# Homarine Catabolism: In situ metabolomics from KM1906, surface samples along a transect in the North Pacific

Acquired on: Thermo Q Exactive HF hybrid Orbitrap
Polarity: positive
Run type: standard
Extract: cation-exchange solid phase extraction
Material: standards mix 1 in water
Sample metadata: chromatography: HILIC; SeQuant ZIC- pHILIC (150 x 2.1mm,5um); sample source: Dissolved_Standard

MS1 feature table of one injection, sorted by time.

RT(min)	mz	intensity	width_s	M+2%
14.55	93.022	4.9e4	170	-
14.55	520.356	3.1e4	18	-
14.55	404.819	2.1e4	16	-
14.55	460.815	2.0e4	15	-
14.55	236.985	1.8e4	24	-
14.56	158.913	3.1e4	21	-
14.56	425.915	2.7e4	11	-
14.58	210.197	2.7e4	8	-
14.58	319.880	1.9e4	18	-
14.58	198.149	1.7e4	90	-
14.59	60.045	7.9e4	147	-
14.59	223.945	2.3e4	28	-
14.61	224.979	3.9e4	23	-
14.61	198.896	1.9e4	22	-
14.61	126.066	1.7e4	16	-
14.63	204.913	5.9e4	28	-
14.63	180.895	3.4e4	27	-
14.63	373.948	2.3e4	28	-
14.66	238.889	2.0e4	30	-
14.66	153.091	1.8e4	15	-
14.67	101.060	1.8e4	96	-
14.70	338.937	6.8e4	13	-
14.70	360.919	2.5e4	14	-
14.70	75.094	1.7e4	113	-
14.72	197.006	8.0e4	13	-
14.72	316.955	5.7e4	13	-
14.72	214.970	1.9e4	47	-
14.72	256.944	1.8e4	9	-
14.72	225.016	1.7e4	10	-
14.73	295.024	2.0e4	12	-
14.73	386.970	1.8e4	15	-
14.73	192.050	1.7e4	12	-
14.75	262.952	6.4e4	15	-
14.75	393.004	5.2e4	10	-
14.75	157.170	3.4e4	48	-
14.75	296.927	2.3e4	15	-
14.75	128.082	2.1e4	36	-
14.75	260.014	1.9e4	13	-
14.75	518.908	1.8e4	8	-
14.77	295.060	6.8e4	11	-
